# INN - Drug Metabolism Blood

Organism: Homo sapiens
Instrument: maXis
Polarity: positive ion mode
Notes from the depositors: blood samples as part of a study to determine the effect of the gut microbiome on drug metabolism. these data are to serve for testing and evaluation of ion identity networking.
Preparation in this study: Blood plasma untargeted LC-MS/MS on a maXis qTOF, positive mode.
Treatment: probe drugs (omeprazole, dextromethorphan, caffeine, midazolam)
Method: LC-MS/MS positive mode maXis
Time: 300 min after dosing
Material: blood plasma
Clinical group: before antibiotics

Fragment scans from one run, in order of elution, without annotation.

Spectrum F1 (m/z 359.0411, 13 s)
(359.0426, 999)  (269.0479, 153)  (199.9899, 76)  (301.0388, 70)  (204.0261, 42)  (315.0564, 36)  (132.0019, 29)  (255.0334, 24)  (287.0594, 23)  (96.9206, 20)  (104.9887, 19)  (220.9320, 18)  (299.0094, 17)  (270.0634, 16)  (204.9932, 15)  (243.0373, 14)  (135.0048, 13)  (134.0177, 12)  (80.9472, 12)  (271.0653, 11)  (313.0339, 11)  (226.8879, 10)

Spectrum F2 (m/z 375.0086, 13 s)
(375.0130, 999)  (331.0441, 114)  (285.0226, 113)  (80.9453, 88)  (191.0798, 79)  (196.8648, 79)  (261.0752, 66)  (140.9001, 53)  (232.9011, 53)  (226.9914, 51)  (187.9621, 47)  (347.0089, 47)  (196.9891, 46)  (269.0374, 46)  (305.0636, 46)  (192.0251, 45)  (134.0172, 42)  (192.0000, 42)  (301.9953, 42)  (318.8539, 42)  (213.0770, 41)  (328.8283, 41)

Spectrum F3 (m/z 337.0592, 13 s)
(337.0619, 999)  (204.0242, 134)  (279.0570, 100)  (146.0216, 85)  (203.0530, 66)  (203.0745, 59)  (82.9444, 57)  (90.9749, 56)  (80.9468, 47)  (247.0665, 37)  (204.0506, 35)  (158.9633, 26)  (278.8940, 26)  (132.0026, 25)  (300.8539, 24)  (218.9351, 22)  (283.0819, 21)  (298.0876, 20)  (172.9070, 19)  (172.9640, 18)  (280.8936, 18)  (160.0347, 17)

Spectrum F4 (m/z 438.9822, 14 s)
(403.0069, 999)  (381.0178, 189)  (404.0121, 151)  (80.9445, 98)  (402.9586, 49)  (256.8242, 48)  (396.9951, 39)  (335.0186, 37)  (254.8174, 34)  (232.9083, 33)  (421.0267, 32)  (390.9820, 32)  (258.8129, 30)  (164.9317, 30)  (398.9952, 29)  (134.0251, 23)  (184.9796, 23)  (138.0498, 22)  (198.8585, 22)  (281.0020, 22)  (436.9845, 22)  (153.9879, 21)

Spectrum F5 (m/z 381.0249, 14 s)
(203.0524, 999)  (381.0242, 816)  (80.9448, 180)  (199.9920, 179)  (204.0573, 138)  (196.8668, 70)  (255.0342, 65)  (337.0359, 65)  (82.9428, 53)  (323.0168, 48)  (156.9426, 42)  (338.0458, 39)  (216.9558, 38)  (149.9953, 35)  (202.0464, 35)  (221.0620, 32)  (323.8638, 32)  (232.9017, 31)  (256.8208, 29)  (313.0160, 29)  (160.0362, 28)  (200.8620, 28)

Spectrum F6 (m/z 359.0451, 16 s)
(359.0440, 999)  (269.0495, 153)  (199.9910, 56)  (204.0236, 49)  (301.0380, 39)  (255.0350, 25)  (287.0580, 20)  (313.0361, 20)  (134.0171, 18)  (257.0473, 18)  (191.0390, 18)  (315.0545, 15)  (271.0588, 15)  (297.0507, 14)  (166.0864, 14)  (243.0378, 13)  (270.0500, 13)  (120.0042, 11)  (226.0083, 11)  (178.0069, 10)  (112.8950, 10)  (341.0328, 9)

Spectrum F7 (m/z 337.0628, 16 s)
(337.0627, 999)  (204.0250, 155)  (279.0577, 122)  (247.0681, 39)  (203.0780, 37)  (233.0547, 32)  (132.0041, 31)  (175.0452, 25)  (203.0531, 25)  (138.0516, 22)  (178.0100, 20)  (280.0546, 15)  (217.0602, 13)  (293.0723, 13)  (172.9790, 12)  (205.0259, 10)  (261.0482, 10)  (257.1612, 8)  (173.1379, 8)  (221.0844, 8)  (277.0388, 8)  (190.0097, 7)

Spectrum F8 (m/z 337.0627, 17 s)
(337.0632, 999)  (279.0564, 115)  (204.0243, 95)  (233.0517, 31)  (203.0770, 29)  (175.0471, 25)  (247.0662, 22)  (178.0115, 21)  (293.0767, 20)  (146.0192, 19)  (217.0576, 18)  (132.0020, 16)  (235.0660, 14)  (138.0530, 11)  (205.0264, 9)  (174.0120, 8)  (182.0443, 8)  (204.0794, 8)  (221.0865, 7)  (219.0264, 7)  (206.0393, 7)  (160.0342, 6)

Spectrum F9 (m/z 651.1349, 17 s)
(315.0803, 999)  (359.0433, 654)  (651.1342, 329)  (316.0844, 118)  (360.0473, 83)  (337.0624, 55)  (269.0474, 35)  (403.0065, 30)  (438.9847, 26)  (203.0529, 26)

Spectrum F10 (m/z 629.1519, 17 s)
(337.0626, 999)  (338.0651, 144)  (315.0802, 137)  (629.1451, 62)  (339.0694, 29)  (279.0580, 26)  (204.0244, 23)  (316.0836, 22)

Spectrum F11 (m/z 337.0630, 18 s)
(337.0635, 999)  (279.0560, 117)  (204.0244, 115)  (203.0765, 74)  (247.0671, 43)  (233.0522, 39)  (132.0023, 27)  (138.0528, 26)  (221.0497, 23)  (175.0453, 20)  (178.0087, 20)  (221.0867, 20)  (217.0578, 19)  (146.0188, 11)  (174.0133, 9)  (190.0094, 9)  (177.0610, 7)  (235.0656, 7)  (261.0484, 7)  (277.0332, 7)  (205.0256, 6)  (272.0778, 6)

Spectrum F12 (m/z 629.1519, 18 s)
(337.0631, 999)  (315.0806, 155)  (338.0655, 145)  (629.1538, 97)  (316.0853, 26)

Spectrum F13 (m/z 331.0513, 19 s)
(331.0545, 999)  (305.0681, 288)  (287.0594, 221)  (243.0662, 134)  (261.0760, 109)  (181.0683, 87)  (225.0558, 87)  (284.0988, 66)  (269.0418, 58)  (199.0772, 51)  (251.0320, 49)  (161.0399, 49)  (227.0345, 46)  (127.0255, 43)  (146.0150, 43)  (268.1072, 37)  (306.0657, 36)  (119.0307, 32)  (212.0782, 30)  (245.0578, 30)  (203.0543, 29)  (121.0069, 28)

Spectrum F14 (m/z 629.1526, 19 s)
(337.0629, 999)  (338.0656, 129)  (315.0807, 118)  (629.1512, 92)  (339.0651, 26)

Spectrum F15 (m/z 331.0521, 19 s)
(331.0525, 999)  (243.0643, 240)  (305.0659, 237)  (287.0583, 226)  (181.0667, 124)  (207.0504, 111)  (225.0518, 90)  (261.0774, 90)  (128.0014, 67)  (251.0322, 59)  (199.0813, 45)  (169.0654, 42)  (288.0615, 42)  (112.0066, 41)  (172.0506, 41)  (170.0084, 40)  (191.0182, 37)  (176.0229, 36)  (245.0542, 35)  (202.0270, 33)  (249.0818, 32)  (289.0236, 31)

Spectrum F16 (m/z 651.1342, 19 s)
(315.0807, 999)  (359.0443, 810)  (651.1343, 234)  (316.0837, 134)  (360.0459, 95)  (269.0515, 44)  (337.0590, 41)  (317.0859, 34)  (438.9846, 20)

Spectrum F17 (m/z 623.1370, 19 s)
(331.0489, 999)  (623.1380, 573)  (540.0079, 407)  (477.9855, 184)  (287.0570, 165)  (393.9680, 138)  (315.0850, 130)  (349.0602, 117)  (332.0520, 104)  (558.0114, 86)  (415.9739, 84)  (413.9706, 69)  (269.0458, 65)  (333.0534, 64)  (337.0562, 62)  (287.9486, 61)  (311.9454, 57)  (455.9962, 56)  (475.9901, 56)  (270.9175, 47)  (289.9466, 47)  (333.9471, 45)

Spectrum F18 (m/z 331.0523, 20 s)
(331.0515, 999)  (305.0697, 175)  (243.0658, 73)  (150.9791, 70)  (225.0603, 69)  (287.0624, 61)  (169.0361, 41)  (251.0337, 40)  (296.0320, 40)  (261.0845, 39)  (151.0555, 38)  (271.0243, 35)  (269.0390, 32)  (142.0179, 30)  (251.1354, 30)  (163.0502, 28)  (182.0846, 28)  (226.0687, 28)  (216.9083, 27)  (207.0429, 26)  (150.0193, 25)  (262.0784, 25)

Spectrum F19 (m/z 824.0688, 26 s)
(644.0110, 999)  (203.0534, 625)  (315.0864, 360)  (644.4639, 211)  (626.1454, 177)  (645.0126, 173)  (219.0242, 150)  (734.0872, 146)  (472.9886, 143)  (294.1659, 136)  (200.1370, 122)  (516.0466, 122)  (173.0806, 119)  (162.0674, 116)  (276.1381, 112)  (459.0486, 112)  (691.9969, 112)  (628.0189, 109)  (661.1021, 109)  (221.0670, 105)  (744.9965, 102)  (741.9752, 99)

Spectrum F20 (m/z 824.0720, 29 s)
(644.0153, 999)  (203.0571, 393)  (375.0039, 118)  (701.8294, 109)  (506.9638, 106)  (315.0882, 103)  (591.8655, 100)  (697.0129, 98)  (199.0875, 86)  (540.0272, 86)  (645.0072, 86)  (640.7926, 80)  (647.0416, 80)  (622.4576, 77)  (643.9410, 77)  (175.0436, 75)  (419.9192, 75)  (644.9455, 75)  (711.0462, 75)  (438.9805, 72)  (318.0495, 69)  (225.0096, 66)

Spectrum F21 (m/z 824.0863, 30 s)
(644.0130, 999)  (203.0519, 500)  (315.0797, 264)  (645.0117, 128)  (623.0088, 97)  (202.0776, 79)  (672.9508, 79)  (673.1256, 79)  (646.0289, 77)  (770.9794, 77)  (283.0186, 75)  (438.9681, 73)  (219.0173, 71)  (268.9938, 69)  (410.0754, 67)  (204.0469, 65)  (657.9064, 65)  (629.7822, 63)  (550.8035, 59)  (632.9822, 59)  (646.7053, 57)  (644.9376, 55)

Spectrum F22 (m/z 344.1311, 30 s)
(182.0824, 999)  (326.1272, 542)  (224.0915, 447)  (165.0546, 273)  (85.0265, 224)  (194.0827, 215)  (178.0870, 187)  (308.1116, 181)  (136.0732, 162)  (220.0834, 135)  (145.0501, 113)  (302.0182, 113)  (327.1166, 113)  (162.1324, 107)  (183.0910, 107)  (159.0208, 101)  (248.0977, 101)  (315.0361, 101)  (165.0339, 98)  (302.9842, 95)  (123.0426, 86)  (245.0987, 86)

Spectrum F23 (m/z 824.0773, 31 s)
(644.0132, 999)  (203.0526, 477)  (645.0120, 177)  (204.0572, 151)  (315.0800, 141)  (607.5750, 79)  (320.1035, 64)  (331.0564, 64)  (631.9393, 61)  (542.2311, 59)  (396.9860, 57)  (649.9721, 56)  (734.0380, 54)  (501.0237, 52)  (268.0564, 51)  (149.0188, 49)  (175.1176, 49)  (253.9632, 49)  (632.5430, 46)  (647.0963, 46)  (342.0480, 44)  (412.9510, 44)

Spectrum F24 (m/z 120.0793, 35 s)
(120.0810, 999)  (103.0535, 181)  (83.0141, 61)

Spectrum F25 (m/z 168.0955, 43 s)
(121.0835, 999)  (120.0811, 228)  (166.0921, 88)  (84.9599, 79)  (125.9876, 52)  (132.0495, 42)  (150.0663, 42)  (108.0526, 40)  (122.0894, 34)

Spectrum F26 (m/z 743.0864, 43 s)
(644.0118, 999)  (209.9977, 117)  (685.0465, 114)  (645.0249, 100)  (402.8034, 97)  (624.0242, 97)  (644.1348, 94)  (672.4757, 84)  (647.0260, 77)  (547.0541, 74)  (556.0028, 74)  (622.0333, 74)  (420.9737, 70)  (580.7786, 63)  (576.8835, 60)  (652.9221, 57)  (412.9254, 53)  (520.9264, 53)  (648.2504, 53)

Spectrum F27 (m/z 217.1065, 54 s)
(217.1041, 999)  (121.0283, 105)  (157.0258, 105)  (138.9185, 88)  (130.0851, 79)  (192.9977, 48)

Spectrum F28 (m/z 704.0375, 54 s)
(644.0104, 999)  (645.0165, 210)  (86.9073, 72)  (582.0346, 72)  (579.9266, 58)  (646.0132, 58)  (502.9461, 55)  (134.9953, 51)  (504.0380, 46)  (455.9849, 44)  (660.8326, 44)  (602.0341, 41)  (642.8700, 41)  (634.9285, 40)  (570.8563, 37)  (465.0930, 35)  (555.9108, 35)  (648.5411, 35)  (591.9927, 34)  (645.7672, 32)  (676.7944, 31)  (669.3691, 29)

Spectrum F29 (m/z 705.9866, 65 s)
(644.0135, 999)  (645.0131, 207)  (705.9800, 134)  (84.0791, 31)  (658.0262, 31)  (326.8469, 29)  (602.7457, 29)  (422.9939, 28)  (608.0501, 27)  (540.0014, 26)  (582.0197, 25)  (451.8849, 23)  (602.9895, 21)  (304.9773, 21)

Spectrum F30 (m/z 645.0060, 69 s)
(645.0129, 999)  (132.9867, 99)  (493.9597, 88)  (627.0098, 86)  (247.0288, 80)  (252.8937, 67)  (416.9258, 67)  (273.0063, 62)  (603.1070, 62)  (641.5014, 48)

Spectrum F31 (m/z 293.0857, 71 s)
(160.0616, 999)  (132.0659, 263)  (161.0658, 90)  (291.1545, 80)  (246.0677, 72)  (213.0152, 65)  (286.9148, 65)  (175.0860, 57)  (204.0635, 57)  (178.9858, 55)  (248.1529, 55)  (206.9948, 52)  (240.8867, 46)  (209.1163, 42)  (82.9794, 38)  (239.1043, 35)  (251.9424, 35)  (107.0768, 31)  (132.0941, 25)

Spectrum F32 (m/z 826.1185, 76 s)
(622.0270, 999)  (623.0340, 219)  (644.0172, 197)  (188.0704, 162)  (205.0970, 153)  (624.0320, 59)  (645.0132, 58)  (475.9952, 53)  (172.8208, 51)  (622.9523, 51)  (462.7480, 47)  (206.0957, 46)  (700.9908, 46)  (637.0955, 45)  (265.9952, 43)  (674.8066, 43)  (188.0336, 41)  (643.9570, 39)  (407.9758, 38)  (476.9980, 38)  (613.9813, 38)  (146.0577, 34)

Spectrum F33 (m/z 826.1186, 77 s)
(622.0302, 999)  (188.0715, 270)  (205.0984, 226)  (623.0328, 165)  (644.0122, 128)  (146.0596, 87)  (477.9998, 52)  (750.1750, 48)  (415.9751, 46)  (621.9347, 38)  (531.0154, 37)  (540.0144, 37)  (289.9406, 36)  (350.9692, 36)  (351.9576, 36)  (624.0264, 36)  (189.0771, 34)  (419.0625, 32)  (206.0373, 31)  (206.0842, 31)  (632.9112, 30)  (229.9181, 29)

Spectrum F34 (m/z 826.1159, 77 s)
(622.0294, 999)  (644.0082, 237)  (188.0736, 231)  (205.0980, 185)  (623.0302, 171)  (206.1052, 71)  (203.0512, 53)  (189.0712, 49)  (558.0177, 46)  (334.9532, 39)  (507.0863, 37)  (477.9853, 36)  (646.0275, 34)  (624.0309, 33)  (389.9031, 32)  (624.0016, 30)  (791.8990, 30)  (633.1363, 29)  (249.0785, 28)  (675.9838, 28)  (160.0774, 26)  (331.9671, 26)

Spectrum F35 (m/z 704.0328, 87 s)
(644.0126, 999)  (645.0124, 165)  (83.0195, 76)  (310.9248, 52)  (492.8920, 52)  (644.2761, 47)  (556.8558, 38)  (297.0977, 34)  (485.7486, 32)  (658.9595, 32)  (486.9108, 30)  (538.0236, 30)  (606.1123, 28)  (642.9027, 26)  (661.8871, 24)  (623.6843, 23)  (249.0553, 22)  (646.8765, 22)

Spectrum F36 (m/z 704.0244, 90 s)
(644.0129, 999)  (645.0079, 125)  (643.9570, 109)  (643.9052, 66)  (645.2244, 54)  (700.8414, 54)  (548.8840, 53)  (264.9869, 51)  (630.3746, 40)  (648.6906, 37)  (682.9196, 37)  (617.8939, 34)  (545.9996, 31)  (366.9270, 28)  (571.9942, 27)  (648.8220, 25)  (662.9886, 25)  (458.9645, 24)  (537.8103, 24)  (339.9872, 23)  (629.9823, 23)  (602.0178, 21)

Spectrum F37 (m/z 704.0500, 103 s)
(644.0125, 999)  (645.0194, 276)  (584.9090, 50)  (440.0865, 41)  (524.9324, 36)  (398.8940, 32)  (644.9601, 31)  (602.0214, 29)  (135.0005, 28)  (175.0371, 22)  (622.8542, 21)  (571.8419, 20)

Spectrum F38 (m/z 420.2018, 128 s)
(420.2051, 999)  (244.1710, 168)  (201.1252, 74)  (199.1152, 60)  (227.1397, 24)  (251.8634, 18)  (270.9975, 18)  (200.1095, 16)  (245.1698, 16)  (396.9373, 14)  (159.0721, 14)  (378.1893, 13)  (378.1545, 12)  (202.1276, 11)  (128.0628, 10)  (229.8208, 9)  (310.1793, 9)  (152.0838, 8)  (358.9424, 8)  (383.8582, 8)  (416.8674, 7)

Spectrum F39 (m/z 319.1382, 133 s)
(319.1339, 999)  (144.0736, 100)  (212.1036, 69)  (238.8876, 60)  (105.0667, 50)  (299.9642, 50)  (191.1702, 45)  (315.0559, 42)  (316.3331, 28)

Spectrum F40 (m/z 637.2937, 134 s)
(637.2946, 999)  (258.1812, 693)  (625.9868, 175)  (239.9720, 145)  (474.9501, 145)  (228.1407, 141)  (421.8606, 141)  (478.8215, 135)  (129.0678, 124)  (528.9863, 124)  (377.7411, 118)  (502.9653, 114)  (389.9527, 111)  (477.7793, 108)  (182.1182, 104)  (248.9681, 104)  (610.4878, 98)  (400.1949, 94)  (477.5164, 91)  (554.9296, 84)  (186.0733, 81)  (357.1262, 77)

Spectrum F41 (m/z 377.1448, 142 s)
(377.1416, 999)  (232.9954, 128)  (203.1065, 125)  (289.0859, 116)  (196.0286, 110)  (116.0672, 95)  (135.0001, 95)  (244.0952, 83)  (277.0978, 83)  (280.0195, 71)  (358.3071, 68)  (101.0690, 65)  (247.0692, 65)  (212.8727, 51)  (222.1500, 51)  (322.9022, 51)

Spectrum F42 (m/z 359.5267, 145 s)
(120.0804, 999)  (210.1255, 428)  (322.1857, 263)  (175.1183, 251)  (254.1622, 226)  (217.1322, 176)  (353.8553, 151)  (329.6701, 125)  (272.1574, 115)  (195.1155, 90)  (157.1039, 73)  (86.0577, 72)  (158.0948, 67)  (323.1936, 59)  (332.1679, 58)  (254.1294, 55)  (321.1695, 52)  (167.1151, 51)  (184.1071, 50)  (112.0865, 50)  (217.0983, 45)  (305.1593, 43)

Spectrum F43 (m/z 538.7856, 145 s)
(538.7830, 999)  (278.0436, 71)  (372.1857, 68)  (361.6923, 51)  (535.9586, 49)  (140.0800, 47)  (489.2024, 41)  (405.1711, 40)  (407.2119, 40)  (536.6201, 40)  (329.6772, 38)  (416.0594, 38)  (241.1320, 37)  (530.7759, 37)  (173.0605, 36)  (115.0863, 35)  (282.9450, 34)  (489.2398, 34)  (183.1096, 33)  (209.1376, 32)  (297.1259, 31)  (408.9780, 31)

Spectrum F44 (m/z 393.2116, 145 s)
(393.2139, 999)  (270.9584, 106)  (274.9531, 84)  (288.9840, 79)  (349.0146, 79)  (298.9930, 75)  (306.9777, 69)  (347.1837, 57)  (342.2313, 55)  (348.0044, 53)  (267.9922, 49)  (302.9714, 47)  (373.0453, 43)  (324.9780, 41)

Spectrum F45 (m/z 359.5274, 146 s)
(120.0797, 999)  (210.1257, 666)  (322.1859, 280)  (175.1208, 222)  (254.1603, 200)  (280.1656, 183)  (329.6714, 140)  (217.1358, 128)  (237.1349, 115)  (353.8567, 105)  (235.1082, 102)  (176.1244, 85)  (151.1224, 82)  (245.1284, 81)  (323.1991, 79)  (149.0845, 75)  (307.1683, 75)  (331.1734, 74)  (112.0857, 71)  (315.6680, 69)  (293.1660, 68)  (163.8418, 66)

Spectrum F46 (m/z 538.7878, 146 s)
(538.7853, 999)  (460.7357, 225)  (347.0119, 89)  (156.0142, 75)  (279.1523, 75)  (175.1215, 68)  (345.1516, 68)  (479.2480, 68)  (529.7922, 68)  (530.7631, 68)  (536.3047, 68)  (334.9164, 64)  (405.0453, 64)  (160.0964, 62)  (149.0187, 58)  (406.1700, 56)  (418.7571, 56)  (467.5458, 56)  (536.9459, 56)  (373.9639, 54)  (195.0700, 50)  (387.1682, 50)

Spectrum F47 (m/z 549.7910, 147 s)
(549.7887, 999)  (296.1514, 351)  (110.0706, 326)  (175.1213, 263)  (324.1450, 256)  (159.0923, 220)  (306.1222, 102)  (540.8053, 95)  (271.1740, 90)  (229.0607, 83)  (199.0740, 80)  (372.2483, 77)  (173.1283, 75)  (533.0412, 72)  (388.9505, 68)  (144.0544, 65)  (189.0841, 63)  (293.0273, 63)  (446.1801, 63)  (198.0843, 62)  (404.1694, 62)  (381.1056, 60)

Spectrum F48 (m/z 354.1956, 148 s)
(120.0803, 999)  (210.1249, 374)  (175.1192, 265)  (322.1895, 224)  (254.1613, 174)  (321.6718, 116)  (195.1119, 105)  (305.1648, 97)  (264.1562, 90)  (157.1049, 81)  (217.1351, 81)  (348.1940, 79)  (158.0940, 69)  (209.1393, 59)  (273.1443, 58)  (162.1141, 57)  (347.1924, 54)  (299.1708, 54)  (252.1363, 49)  (237.1348, 47)  (245.1324, 44)  (112.0864, 41)

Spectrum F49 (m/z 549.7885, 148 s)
(549.7872, 999)  (296.1511, 203)  (159.0901, 109)  (156.1189, 75)  (158.0932, 73)  (306.1215, 71)  (527.3070, 55)  (482.8480, 54)  (324.1498, 52)  (195.0889, 51)  (473.2315, 51)  (494.0082, 50)  (264.9653, 48)  (316.1275, 47)  (508.2426, 47)  (527.2568, 47)  (324.1173, 46)  (476.2501, 46)  (165.0715, 43)  (228.0895, 43)  (497.2751, 43)  (546.6506, 43)

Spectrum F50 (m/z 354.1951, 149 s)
(120.0796, 999)  (210.1258, 308)  (254.1607, 218)  (322.1881, 192)  (348.1911, 165)  (175.1190, 158)  (321.6747, 96)  (299.1611, 95)  (217.1319, 87)  (157.1073, 85)  (121.0829, 80)  (195.1139, 77)  (162.1122, 72)  (190.0994, 72)  (305.1693, 59)  (264.1586, 58)  (245.1265, 47)  (130.0964, 44)  (237.1329, 37)  (255.1537, 34)  (348.8584, 34)  (167.0819, 33)

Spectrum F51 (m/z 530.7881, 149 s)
(530.7901, 999)  (522.7715, 48)  (175.1196, 44)  (157.1055, 40)  (453.2375, 38)  (521.7908, 36)  (112.0863, 35)  (475.8427, 35)  (217.1338, 30)  (522.2966, 30)  (305.1596, 25)  (185.1354, 24)  (412.9001, 22)  (237.1385, 21)  (397.0067, 21)  (286.1549, 20)  (501.2987, 20)  (270.1706, 19)  (522.2664, 19)  (483.9820, 19)  (458.9626, 18)  (155.0797, 18)

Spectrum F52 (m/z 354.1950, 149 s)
(120.0795, 999)  (210.1251, 575)  (254.1622, 421)  (175.1175, 370)  (321.6720, 362)  (348.1882, 269)  (322.1819, 263)  (157.1059, 179)  (305.1658, 175)  (195.1157, 113)  (348.8563, 105)  (162.1141, 104)  (194.1321, 102)  (264.1552, 101)  (322.6745, 96)  (217.1321, 89)  (121.0875, 88)  (176.1134, 87)  (299.1735, 80)  (245.1300, 72)  (155.0789, 66)  (207.1211, 58)

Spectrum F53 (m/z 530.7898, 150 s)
(530.7899, 999)  (175.1185, 105)  (169.0958, 81)  (452.7564, 73)  (407.8810, 70)  (255.1658, 69)  (515.7905, 66)  (468.0839, 65)  (355.1049, 59)  (339.0897, 58)  (521.7811, 55)  (370.2064, 54)  (326.1302, 52)  (265.0417, 51)  (361.7109, 51)  (515.2136, 51)  (156.0794, 45)  (182.9286, 45)  (466.2402, 45)  (242.1321, 44)  (295.8658, 44)  (337.0574, 44)

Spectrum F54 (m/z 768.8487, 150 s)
(768.8478, 999)  (645.3308, 164)  (758.4197, 120)  (759.8467, 77)  (274.1035, 73)  (445.2476, 66)  (646.3318, 61)  (675.8133, 59)  (187.0746, 57)  (574.2952, 53)  (676.3275, 51)  (331.1245, 38)  (446.1458, 36)  (460.1698, 36)  (632.2195, 36)  (203.0732, 34)  (284.0869, 31)  (313.1174, 31)  (446.2523, 29)  (633.2312, 28)  (242.0804, 27)  (628.3181, 27)

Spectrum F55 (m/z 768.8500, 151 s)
(768.8488, 999)  (645.3329, 269)  (758.4177, 191)  (445.2478, 189)  (646.3473, 138)  (331.1319, 125)  (187.0730, 108)  (759.8395, 98)  (632.1764, 85)  (274.1055, 77)  (574.2908, 77)  (446.1479, 74)  (313.1195, 72)  (446.2570, 69)  (285.1203, 68)  (520.2880, 63)  (414.1671, 62)  (721.0446, 62)  (759.4174, 62)  (676.8278, 58)  (320.1402, 57)  (648.3231, 57)

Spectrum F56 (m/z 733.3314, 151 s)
(733.3298, 999)  (645.3279, 662)  (445.2543, 553)  (182.0820, 422)  (574.2911, 388)  (242.0764, 319)  (187.0723, 299)  (239.1017, 275)  (314.1904, 254)  (337.1489, 233)  (646.3409, 230)  (203.0691, 206)  (341.1174, 182)  (708.2444, 175)  (136.0770, 172)  (685.3496, 172)  (706.3395, 168)  (574.2384, 161)  (697.3711, 161)  (226.1281, 155)  (388.2277, 155)  (231.1020, 151)

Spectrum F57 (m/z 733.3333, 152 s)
(733.3306, 999)  (645.3368, 272)  (182.0814, 233)  (240.1365, 157)  (707.1955, 130)  (274.1016, 116)  (239.1068, 100)  (433.1775, 96)  (353.1445, 93)  (445.2563, 91)  (730.0779, 87)  (136.0728, 84)  (708.2322, 84)  (292.9999, 77)  (707.5402, 74)  (187.0711, 73)  (559.0470, 70)  (359.1311, 68)  (638.3245, 62)  (278.1830, 59)  (351.1666, 58)  (644.0269, 58)

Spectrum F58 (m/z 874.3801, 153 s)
(874.3729, 999)  (273.1526, 198)  (867.6758, 194)  (865.3609, 186)  (413.2398, 182)  (480.1768, 179)  (864.3448, 163)  (856.8306, 160)  (808.7633, 152)  (316.2169, 144)  (197.1085, 141)  (213.1001, 141)  (215.1129, 141)  (274.0878, 141)  (428.2153, 137)  (763.3763, 137)  (279.7142, 133)  (712.8980, 133)  (725.7698, 133)  (788.7528, 133)  (214.0072, 129)  (300.1299, 129)

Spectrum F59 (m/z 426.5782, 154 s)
(110.0699, 999)  (120.0791, 700)  (285.1357, 672)  (350.7269, 327)  (414.1879, 304)  (227.1110, 299)  (295.1452, 286)  (340.2035, 230)  (175.0337, 217)  (244.1371, 203)  (350.2238, 198)  (350.1822, 193)  (157.0331, 189)  (130.0496, 184)  (349.8596, 184)  (138.0663, 180)  (338.1902, 180)  (383.2084, 170)  (387.2710, 170)  (176.0395, 166)  (269.1013, 166)  (257.1414, 161)

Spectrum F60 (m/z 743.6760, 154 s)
(743.6805, 999)  (680.8571, 435)  (497.1985, 286)  (737.6587, 261)  (404.2025, 220)  (738.0088, 211)  (578.3201, 203)  (240.1289, 199)  (616.7930, 178)  (650.8168, 178)  (453.1190, 170)  (584.2873, 170)  (611.2521, 170)  (431.1387, 162)  (624.7552, 162)  (649.2979, 162)  (651.8334, 158)  (138.0566, 153)  (738.3408, 153)  (337.0997, 149)  (449.1374, 149)  (472.4275, 149)

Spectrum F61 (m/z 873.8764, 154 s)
(873.8793, 999)  (644.0270, 208)  (872.1908, 192)  (674.3423, 153)  (821.3964, 147)  (830.8928, 133)  (186.0801, 128)  (201.1229, 128)  (218.9331, 125)  (249.1058, 119)  (80.9480, 117)  (207.0717, 117)  (695.3820, 114)  (256.0883, 111)  (750.8634, 111)  (841.4136, 111)  (413.2384, 108)  (430.1734, 106)  (864.8126, 106)  (608.1528, 103)  (687.0411, 103)  (812.3143, 103)

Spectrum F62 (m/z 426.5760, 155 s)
(285.1339, 999)  (120.0829, 820)  (110.0744, 748)  (414.1836, 686)  (84.0779, 430)  (227.1135, 274)  (350.7367, 257)  (267.1492, 251)  (349.8595, 246)  (214.8674, 240)  (372.9517, 218)  (381.1017, 212)  (393.8933, 212)  (90.9747, 206)  (228.1223, 201)  (212.1136, 195)  (157.1095, 190)  (185.0906, 190)  (184.0691, 184)  (209.1055, 184)  (236.1414, 184)  (254.0347, 179)

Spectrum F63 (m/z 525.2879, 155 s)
(525.2890, 999)  (173.0929, 59)  (502.1980, 52)  (145.0620, 48)  (477.2945, 46)  (132.0992, 45)  (254.1445, 45)  (216.9269, 43)  (285.9628, 41)  (486.5781, 41)  (323.0003, 39)  (337.0925, 39)  (233.0475, 38)  (374.9576, 37)  (486.2643, 37)  (450.9634, 35)  (346.0014, 34)  (405.8893, 30)  (431.0525, 30)  (350.7973, 29)  (507.1942, 29)  (336.8557, 26)
